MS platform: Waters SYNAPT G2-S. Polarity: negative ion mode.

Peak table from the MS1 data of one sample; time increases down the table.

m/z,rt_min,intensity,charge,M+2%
317.028,6.82,3.5e2,-,-
306.137,6.82,3.2e2,-,-
341.156,6.84,4.3e3,-,-
328.119,6.84,3.9e3,-,-
330.134,6.84,1.9e3,-,-
162.022,6.84,1.4e3,-,-
454.148,6.84,1.2e3,-,-
296.183,6.84,7.6e2,-,-
377.171,6.84,7.5e2,-,-
247.098,6.84,4.7e2,-,-
402.162,6.84,4.6e2,-,-
350.160,6.84,3.8e2,-,-
339.176,6.84,3.4e2,-,-
360.052,6.84,3.1e2,-,-
399.197,6.86,2.0e3,-,-
294.108,6.86,1.5e3,-,-
417.208,6.86,1.4e3,-,-
439.191,6.86,1.0e3,-,-
415.091,6.86,8.7e2,-,-
295.152,6.86,8.1e2,-,-
327.105,6.86,7.4e2,-,-
169.122,6.86,5.8e2,-,-
465.207,6.86,5.3e2,-,-
352.115,6.86,4.9e2,-,-
267.122,6.86,3.5e2,-,-
335.149,6.86,3.1e2,-,-
312.178,6.86,3.0e2,-,-
385.080,6.87,1.3e3,1,-
551.240,6.87,9.9e2,-,-
449.215,6.87,9.3e2,-,-
201.112,6.87,7.4e2,-,-
264.121,6.87,6.5e2,-,-
421.155,6.87,6.1e2,-,-
366.193,6.87,5.4e2,-,-
375.010,6.87,5.4e2,-,-
294.130,6.87,4.3e2,-,-
317.031,6.87,4.1e2,-,-
391.173,6.87,3.9e2,-,-
277.105,6.87,3.8e2,-,-
429.241,6.87,3.6e2,-,-
368.138,6.87,3.3e2,-,-
405.243,6.87,2.8e2,-,-
602.181,6.87,2.7e2,-,-
213.021,6.89,1.2e3,-,-
228.159,6.89,9.7e2,-,-
298.052,6.89,5.7e2,-,-
794.428,6.91,2.0e3,-,-
300.122,6.91,1.6e3,-,-
327.214,6.91,1.4e3,-,-
283.115,6.91,1.0e3,-,-
666.310,6.91,5.6e2,-,-
283.152,6.91,5.0e2,-,-
239.163,6.91,4.4e2,-,-
307.115,6.91,4.2e2,-,-
392.986,6.91,4.0e2,-,-
368.148,6.91,3.3e2,-,-
430.195,6.91,3.1e2,-,-
149.059,6.91,2.4e2,-,-
271.153,6.92,1.8e3,-,-
367.135,6.92,1.4e3,-,-
229.142,6.92,1.1e3,-,-
281.173,6.92,6.2e2,-,-
130.966,6.92,4.1e2,-,-
195.137,6.92,2.5e2,-,-
266.137,6.94,3.2e3,-,-
456.163,6.94,2.0e3,1,-
397.055,6.94,1.1e3,-,-
417.207,6.94,9.8e2,-,-
431.225,6.94,8.4e2,-,-
262.142,6.94,8.1e2,-,-
367.173,6.94,6.2e2,-,-
351.105,6.94,4.2e2,-,-
384.105,6.94,3.3e2,-,-
319.173,6.96,3.1e3,-,-
500.219,6.96,2.0e3,2,-
193.034,6.96,8.1e2,-,-
211.096,6.96,6.5e2,-,-
211.132,6.96,4.7e2,-,-
260.988,6.96,3.9e2,-,-
351.214,6.96,3.9e2,-,-
380.987,6.96,3.3e2,-,-
408.179,6.99,1.8e3,-,-
544.287,6.99,1.3e3,-,-
369.150,6.99,7.2e2,-,-
551.273,6.99,6.7e2,-,-
297.167,6.99,4.8e2,-,-
259.025,6.99,4.2e2,-,-
349.196,6.99,3.6e2,-,-
527.040,6.99,3.2e2,-,-
390.192,6.99,2.6e2,-,-
511.208,6.99,2.4e2,-,-
299.093,7.00,1.7e3,-,-
279.121,7.00,1.7e3,1,-
241.016,7.00,1.0e3,-,-
356.150,7.00,8.5e2,-,-
367.045,7.00,6.2e2,-,-
348.181,7.00,4.9e2,-,-
407.167,7.00,4.7e2,-,-
602.219,7.00,4.6e2,-,-
191.072,7.00,2.8e2,-,-
411.158,7.02,1.6e3,-,-
443.222,7.02,8.1e2,-,-
249.111,7.02,4.3e2,-,-
381.024,7.02,3.4e2,-,-
276.124,7.02,2.7e2,-,-
469.157,7.02,2.6e2,-,-
301.162,7.04,1.0e3,-,-
395.166,7.04,9.7e2,-,-
977.420,7.04,5.6e2,-,-
258.989,7.04,5.0e2,-,-
497.069,7.04,4.9e2,-,-
400.138,7.04,4.1e2,-,-
269.102,7.04,3.8e2,-,-
461.212,7.04,3.0e2,-,-
157.086,7.06,3.5e3,1,-
347.160,7.06,1.5e3,1,-
164.071,7.06,1.4e3,-,-
353.194,7.06,7.8e2,-,-
183.137,7.06,6.8e2,-,-
541.021,7.06,5.9e2,-,-
427.189,7.06,3.5e2,-,-
237.148,7.06,3.2e2,-,-
367.209,7.06,2.7e2,-,-
238.143,7.07,2.6e3,-,-
250.143,7.07,1.7e3,1,-
181.159,7.07,1.0e3,-,-
653.251,7.07,5.4e2,-,-
261.111,7.07,5.2e2,-,-
323.147,7.07,5.2e2,-,-
393.149,7.07,4.5e2,-,-
178.983,7.07,4.4e2,-,-
317.067,7.07,3.8e2,-,-
147.044,7.07,3.4e2,-,-
287.043,7.07,3.3e2,-,-
325.199,7.07,2.9e2,-,-
270.115,7.07,2.8e2,-,-
958.494,7.09,9.9e2,-,-
297.037,7.09,6.1e2,-,-
307.164,7.09,5.0e2,-,-
330.234,7.09,3.2e2,-,-
413.174,7.09,2.8e2,-,-
225.072,7.09,2.7e2,-,-
311.151,7.09,2.4e2,-,-
549.225,7.11,2.2e3,-,-
376.992,7.11,1.3e3,1,-
262.106,7.11,1.2e3,-,-
501.221,7.11,4.9e2,-,-
395.002,7.11,3.3e2,-,-
343.138,7.12,5.8e2,-,-
265.105,7.12,3.0e2,-,-
978.423,7.12,2.4e2,-,-
350.166,7.12,2.4e2,-,-
331.172,7.14,1.4e3,-,-
329.229,7.14,1.3e3,-,-
327.086,7.14,6.6e2,-,-
395.133,7.14,5.9e2,-,-
535.043,7.14,3.5e2,-,-
345.133,7.14,2.5e2,-,-
191.018,7.14,2.5e2,-,-
427.064,7.17,2.3e3,1,-
264.121,7.17,2.0e3,-,-
364.993,7.17,1.9e3,1,-
411.197,7.17,1.0e3,-,-
319.119,7.17,8.7e2,-,-
365.193,7.17,6.3e2,1,-
291.034,7.17,5.5e2,-,-
666.309,7.17,4.8e2,-,-
267.088,7.17,3.4e2,-,-
346.165,7.17,3.3e2,-,-
361.127,7.17,3.1e2,-,-
359.162,7.17,2.9e2,-,-
228.008,7.17,2.9e2,-,-
248.127,7.17,2.6e2,-,-
351.050,7.17,2.4e2,-,-
295.152,7.19,2.6e3,1,-
289.018,7.19,2.4e3,1,13
225.147,7.19,1.9e3,-,-
301.079,7.19,8.9e2,-,-
349.034,7.19,8.2e2,-,-
281.043,7.19,7.0e2,-,-
397.055,7.19,5.4e2,-,-
380.178,7.19,3.6e2,-,-
337.161,7.19,3.5e2,-,-
353.040,7.19,3.4e2,-,-
514.063,7.19,3.3e2,-,-
415.191,7.19,2.9e2,-,-
209.153,7.19,2.8e2,-,-
257.010,7.19,2.8e2,-,-
151.039,7.19,2.4e2,-,-
275.003,7.20,3.7e3,1,10
360.998,7.20,2.2e3,1,-
425.176,7.20,1.9e3,-,-
344.149,7.20,1.3e3,-,-
575.074,7.20,4.2e2,-,-
299.051,7.20,3.6e2,-,-
317.103,7.20,2.6e2,-,-
342.134,7.22,2.1e3,-,-
263.127,7.22,6.0e2,-,-
527.030,7.22,4.1e2,-,-
162.022,7.22,3.4e2,-,-
391.006,7.22,2.9e2,-,-
283.984,7.22,2.8e2,-,-
553.094,7.24,1.7e3,1,14
285.074,7.24,1.7e3,-,-
333.189,7.24,1.7e3,-,-
582.263,7.24,5.9e2,1,-
195.138,7.26,3.0e3,1,-
328.119,7.26,2.6e3,1,-
228.158,7.26,1.2e3,1,-
277.018,7.26,9.8e2,-,-
197.153,7.26,4.9e2,-,-
353.124,7.26,4.4e2,-,-
241.143,7.26,3.5e2,-,-
439.152,7.26,3.2e2,-,-
344.130,7.26,2.8e2,-,-
259.008,7.26,2.5e2,-,-
240.158,7.27,1.1e3,-,-
231.031,7.27,8.7e2,-,-
141.972,7.27,4.4e2,-,-
175.039,7.27,4.2e2,-,-
290.999,7.27,3.5e2,-,-
283.058,7.29,1.9e3,-,-
195.042,7.29,4.2e2,-,-
252.159,7.31,2.3e3,-,-
252.041,7.31,2.1e3,-,-
413.176,7.31,1.8e3,-,-
243.158,7.31,1.7e3,-,-
287.997,7.31,1.6e3,-,-
253.142,7.31,1.4e3,1,-
254.995,7.31,1.3e3,-,-
223.168,7.31,5.7e2,-,-
251.093,7.31,5.0e2,-,-
223.038,7.31,4.9e2,-,-
195.045,7.31,4.8e2,-,-
367.010,7.31,4.3e2,-,-
182.998,7.31,4.0e2,-,-
174.955,7.32,6.7e2,-,-
365.193,7.32,6.7e2,-,-
554.095,7.32,4.5e2,-,-
312.124,7.32,3.9e2,-,-
297.074,7.32,3.6e2,-,-
588.202,7.32,2.5e2,-,-
525.026,7.35,2.5e3,1,-
377.029,7.35,1.1e3,1,-
393.023,7.35,8.1e2,-,-
547.008,7.35,5.3e2,-,-
293.102,7.35,2.8e2,-,-
325.198,7.35,2.8e2,-,-
514.067,7.35,2.7e2,-,-
496.266,7.37,1.5e3,1,-
533.224,7.37,1.1e3,1,-
279.158,7.37,7.8e2,-,-
369.187,7.37,7.3e2,-,-
413.212,7.37,6.3e2,-,-
362.977,7.37,3.6e2,-,-
195.067,7.37,3.1e2,-,-
297.167,7.37,2.9e2,-,-
264.121,7.39,3.6e3,-,-
353.120,7.39,1.6e3,-,-
183.137,7.39,8.1e2,-,-
353.029,7.39,6.7e2,-,-
393.151,7.39,6.6e2,-,-
314.049,7.39,5.4e2,-,-
383.019,7.39,3.6e2,-,-
380.969,7.40,4.4e3,1,15
364.993,7.40,3.5e3,1,13
363.177,7.40,3.3e3,1,-
285.037,7.40,3.0e3,1,-
309.131,7.40,1.8e3,1,-
470.179,7.40,1.2e3,1,-
268.035,7.40,8.2e2,-,-
377.193,7.40,7.6e2,-,-
376.989,7.40,5.1e2,-,-
499.169,7.40,3.8e2,-,-
313.057,7.40,3.7e2,-,-
407.002,7.42,1.6e3,1,-
193.087,7.42,9.3e2,-,-
301.014,7.42,7.2e2,-,-
447.232,7.42,5.5e2,-,-
1067.526,7.44,1.5e3,-,-
1113.531,7.44,1.3e3,1,-
513.063,7.44,1.1e3,-,-
379.207,7.44,2.8e2,-,-
207.137,7.46,3.5e2,-,-
345.155,7.46,3.0e2,-,-
141.054,7.46,3.0e2,-,-
387.141,7.46,2.8e2,-,-
305.136,7.46,2.4e2,-,-
525.238,7.47,2.1e3,1,-
233.117,7.47,6.0e2,-,-
357.139,7.47,5.1e2,-,-
793.333,7.47,4.9e2,1,-
637.289,7.47,3.3e2,-,-
349.034,7.49,8.4e2,-,-
319.113,7.49,7.6e2,-,-
400.991,7.49,5.1e2,-,-
293.174,7.49,2.6e2,-,-
207.068,7.51,1.7e3,-,-
290.140,7.51,1.3e3,-,-
284.030,7.51,1.3e3,-,-
361.161,7.51,6.8e2,-,-
277.141,7.51,6.7e2,-,-
265.145,7.51,4.5e2,-,-
365.189,7.51,3.2e2,-,-
302.141,7.51,2.6e2,-,-
327.214,7.51,2.5e2,-,-
183.101,7.54,1.5e3,-,-
367.172,7.54,3.9e2,-,-
411.973,7.54,3.4e2,-,-
431.160,7.54,2.8e2,-,-
329.102,7.55,1.7e3,1,-
311.219,7.55,1.5e3,-,-
285.074,7.55,1.2e3,-,-
624.314,7.55,7.0e2,1,22
353.101,7.55,5.0e2,-,-
313.060,7.55,2.5e2,-,-
365.029,7.57,2.6e3,1,-
349.161,7.57,2.3e3,1,-
351.177,7.57,2.3e3,1,-
277.106,7.57,4.3e2,-,-
358.129,7.59,8.0e2,-,-
335.182,7.59,5.1e2,-,-
383.200,7.59,2.4e2,-,-
392.986,7.59,2.4e2,-,-
313.108,7.60,5.8e2,-,-
314.104,7.60,4.1e2,-,-
359.058,7.62,1.2e3,1,-
309.098,7.62,9.2e2,-,-
186.979,7.62,2.7e2,-,-
370.166,7.62,2.7e2,-,-
309.204,7.64,5.4e2,-,-
343.046,7.64,5.3e2,-,-
281.100,7.64,2.9e2,-,-
311.147,7.66,3.6e2,-,-
500.212,7.66,2.6e2,-,-
343.209,7.67,8.6e2,-,-
365.191,7.67,6.7e2,-,-
309.168,7.67,5.7e2,-,-
263.000,7.67,3.3e2,-,-
714.163,7.67,2.5e2,-,-
275.093,7.69,6.8e2,-,-
535.246,7.72,2.4e3,-,-
529.057,7.74,8.0e2,-,-
351.050,7.74,6.8e2,1,-
342.133,7.74,6.0e2,-,-
574.306,7.74,5.5e2,-,-
301.154,7.75,8.4e2,-,-
956.439,7.75,3.4e2,-,-
376.993,7.75,2.9e2,-,-
954.424,7.77,3.7e2,-,-
293.136,7.79,3.4e3,1,-
313.235,7.79,2.9e3,-,-
793.387,7.79,9.9e2,-,-
791.375,7.79,7.1e2,1,-
365.010,7.80,5.1e2,-,-
364.177,7.80,2.6e2,-,-
346.165,7.82,1.6e3,1,-
323.017,7.82,4.2e2,-,-
809.381,7.82,3.3e2,-,-
236.093,7.82,2.7e2,-,-
351.048,7.84,2.8e2,-,-
283.058,7.86,3.0e3,1,-
268.035,7.86,7.1e2,-,-
365.192,7.86,6.3e2,-,-
323.020,7.86,4.0e2,-,-
313.057,7.86,3.1e2,-,-
333.130,7.86,2.6e2,-,-
313.235,7.87,1.4e3,-,-
385.073,7.87,5.9e2,-,-
398.121,7.87,5.5e2,-,-
403.042,7.87,3.0e2,-,-
500.215,7.90,3.1e2,-,-
355.117,7.92,7.8e2,1,-
499.210,7.92,5.6e2,-,-
379.170,7.92,3.4e2,-,-
296.092,7.92,3.3e2,-,-
351.177,7.94,1.0e3,-,-
344.147,7.94,8.6e2,-,-
303.123,7.94,8.1e2,1,-
351.015,7.94,6.7e2,-,-
445.218,7.94,5.9e2,-,-
279.122,7.94,4.1e2,-,-
372.179,7.94,2.7e2,-,-
352.183,7.95,4.9e2,-,-
335.182,7.97,2.7e3,1,-
361.074,7.97,1.7e3,1,-
377.192,7.97,6.9e2,-,-
199.995,7.97,6.2e2,-,-
702.274,7.97,5.8e2,-,-
305.139,7.99,9.8e2,-,-
259.062,7.99,6.0e2,-,-
328.155,8.01,9.3e2,1,-
801.373,8.01,5.3e2,-,-
350.029,8.01,2.7e2,-,-
562.305,8.02,1.9e3,-,-
631.374,8.02,9.4e2,-,-
313.236,8.04,8.7e2,-,-
375.176,8.04,3.6e2,-,-
445.217,8.06,1.4e3,-,-
275.056,8.06,7.7e2,-,-
